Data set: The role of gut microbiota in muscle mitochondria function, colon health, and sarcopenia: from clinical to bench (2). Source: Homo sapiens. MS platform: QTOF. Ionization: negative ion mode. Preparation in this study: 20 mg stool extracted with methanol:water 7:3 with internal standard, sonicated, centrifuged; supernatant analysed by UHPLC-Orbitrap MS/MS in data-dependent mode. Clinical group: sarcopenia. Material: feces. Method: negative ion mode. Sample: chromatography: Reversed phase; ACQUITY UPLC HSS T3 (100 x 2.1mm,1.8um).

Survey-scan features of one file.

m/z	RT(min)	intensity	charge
468.259	6.65	3.4e2	-
200.137	6.65	2.8e2	-
465.286	6.66	5.3e2	-
520.909	6.66	3.5e2	-
481.279	6.66	3.3e2	-
389.268	6.67	3.7e2	-
441.241	6.67	3.5e2	-
155.865	6.67	2.8e2	-
255.160	6.68	1.5e3	-
371.189	6.68	1.2e3	1
224.028	6.68	9.6e2	-
225.025	6.68	4.6e2	-
304.158	6.68	5.0e2	-
327.217	6.68	3.8e2	-
407.279	6.69	9.8e2	-
194.956	6.69	3.8e2	-
469.225	6.69	3.1e2	-
443.255	6.70	4.6e2	-
224.826	6.70	3.2e2	-
411.238	6.70	3.1e2	-
197.930	6.70	2.5e2	-
243.160	6.71	1.4e3	-
153.869	6.71	3.4e2	-
101.002	6.71	3.0e2	-
375.183	6.72	3.7e2	-
365.197	6.72	3.4e2	-
326.013	6.72	2.5e2	-
351.216	6.73	3.3e2	-
981.016	6.73	2.4e2	-
349.200	6.73	3.2e2	-
257.175	6.73	3.1e2	-
241.144	6.73	3.0e2	-
317.066	6.74	9.9e2	-
353.232	6.74	6.0e2	-
198.907	6.74	5.7e2	-
119.947	6.75	4.2e2	-
515.266	6.77	8.7e2	-
498.287	6.78	5.1e2	-
437.254	6.78	2.7e2	-
223.840	6.79	5.5e2	-
222.952	6.80	1.2e3	-
451.305	6.80	5.4e2	-
316.158	6.81	1.3e3	-
145.865	6.81	4.0e2	-
427.264	6.82	3.6e2	-
407.279	6.83	1.1e3	1
447.238	6.83	5.9e2	-
353.232	6.83	5.0e2	-
443.255	6.83	3.3e2	-
391.212	6.83	3.1e2	-
513.340	6.83	2.9e2	-
470.275	6.83	3.4e2	-
364.938	6.83	3.1e2	-
317.161	6.83	2.5e2	-
352.057	6.84	2.6e2	-
329.232	6.85	1.0e3	-
351.216	6.85	5.0e2	-
367.211	6.85	4.9e2	-
183.139	6.85	4.5e2	-
506.259	6.86	5.0e2	-
393.228	6.86	4.4e2	-
217.850	6.86	3.5e2	-
101.002	6.86	2.6e2	-
197.930	6.86	2.6e2	-
203.832	6.87	3.2e2	-
357.173	6.88	1.2e3	-
210.949	6.88	6.9e2	-
483.294	6.88	4.6e2	-
432.258	6.88	4.5e2	-
155.144	6.88	7.9e2	-
465.286	6.88	4.7e2	-
768.860	6.88	3.0e2	-
138.019	6.88	2.4e2	-
417.321	6.89	8.9e2	-
437.253	6.89	2.8e2	-
311.186	6.90	9.2e2	-
437.289	6.90	3.6e2	-
469.225	6.90	3.5e2	-
187.134	6.91	4.9e2	-
103.977	6.91	3.9e2	-
243.791	6.91	3.4e2	-
368.189	6.92	5.1e2	-
479.300	6.93	4.7e2	-
465.291	6.93	4.0e2	-
634.888	6.93	3.1e2	-
491.299	6.95	4.7e2	-
448.305	6.95	4.5e2	-
224.826	6.95	3.7e2	-
158.939	6.95	3.6e2	-
145.865	6.95	3.5e2	-
427.262	6.95	3.4e2	-
449.320	6.95	3.3e2	-
270.974	6.96	2.4e2	-
317.175	6.97	6.3e2	-
469.314	6.97	3.3e2	-
377.232	6.98	5.3e2	-
983.990	6.98	4.0e2	-
175.051	6.98	1.1e3	-
225.111	6.98	5.6e2	-
146.061	6.98	3.8e2	-
285.077	6.99	5.6e2	-
301.097	6.99	5.6e2	-
467.299	7.00	6.3e2	-
285.206	7.00	3.8e2	-
441.240	7.02	4.8e2	-
437.253	7.02	3.0e2	-
468.259	7.02	4.1e2	-
481.279	7.02	2.6e2	-
239.164	7.03	7.2e2	-
279.157	7.03	5.0e2	-
465.295	7.03	3.7e2	-
382.040	7.03	3.7e2	-
119.947	7.03	3.4e2	-
381.172	7.03	3.1e2	-
509.308	7.04	4.8e2	-
521.346	7.04	3.7e2	-
469.315	7.04	3.4e2	-
361.189	7.04	3.3e2	-
194.956	7.04	3.1e2	-
553.321	7.06	3.7e2	-
269.175	7.07	6.0e2	-
425.247	7.07	4.2e2	-
211.000	7.07	3.2e2	-
427.261	7.07	1.5e3	-
392.288	7.07	1.0e3	-
405.240	7.07	7.3e2	-
432.259	7.07	7.1e2	-
429.260	7.07	4.9e2	-
407.279	7.07	4.5e2	-
429.283	7.08	4.9e2	-
222.830	7.08	4.5e2	-
243.790	7.09	3.8e2	-
224.826	7.11	3.0e2	-
218.007	7.11	2.7e2	-
955.968	7.12	4.8e2	-
537.340	7.12	3.1e2	-
327.217	7.12	5.3e2	-
135.895	7.12	3.1e2	-
595.347	7.13	1.1e3	1
593.332	7.13	1.0e3	1
195.933	7.13	7.7e2	-
658.343	7.13	4.2e2	-
423.273	7.13	3.8e2	-
486.317	7.14	6.4e2	-
450.269	7.14	4.4e2	-
448.305	7.15	6.4e2	-
448.254	7.15	5.7e2	-
145.865	7.15	4.1e2	-
410.230	7.16	1.4e3	-
294.179	7.17	6.2e2	-
356.171	7.17	5.5e2	-
487.339	7.18	5.2e2	-
469.315	7.19	3.7e2	-
267.123	7.20	6.3e2	-
393.227	7.20	3.9e2	-
529.866	7.20	3.1e2	-
427.261	7.21	1.3e3	-
425.246	7.22	7.4e2	-
552.110	7.22	5.6e2	-
485.256	7.22	5.5e2	-
539.357	7.22	4.5e2	-
429.258	7.22	4.3e2	-
471.270	7.22	4.3e2	-
474.246	7.22	3.1e2	-
432.259	7.22	6.8e2	-
550.109	7.22	6.8e2	-
257.175	7.22	3.6e2	-
197.963	7.22	3.4e2	-
306.173	7.22	2.6e2	-
405.239	7.24	3.8e2	-
427.216	7.25	4.4e2	-
201.834	7.27	3.5e2	-
523.312	7.29	3.3e2	-
381.171	7.30	9.1e2	-
770.860	7.30	2.5e2	-
493.313	7.31	6.4e2	-
449.289	7.31	6.1e2	-
311.222	7.31	3.8e2	-
189.861	7.31	2.9e2	-
173.013	7.32	3.4e2	-
465.299	7.32	3.6e2	-
214.152	7.32	2.6e2	-
211.000	7.33	3.3e2	-
321.206	7.34	1.1e3	-
523.361	7.34	4.3e2	-
270.974	7.34	2.8e2	-
421.235	7.36	7.0e2	-
445.279	7.36	5.3e2	-
423.233	7.36	4.6e2	-
448.253	7.37	1.4e3	1
424.245	7.37	1.0e3	1
527.266	7.37	5.1e2	-
169.159	7.38	6.9e2	-
441.284	7.38	4.0e2	-
315.253	7.39	8.2e2	-
482.289	7.39	7.0e2	-
101.002	7.40	2.4e2	-
194.956	7.41	3.4e2	-
199.902	7.42	3.4e2	-
497.345	7.42	2.9e2	-
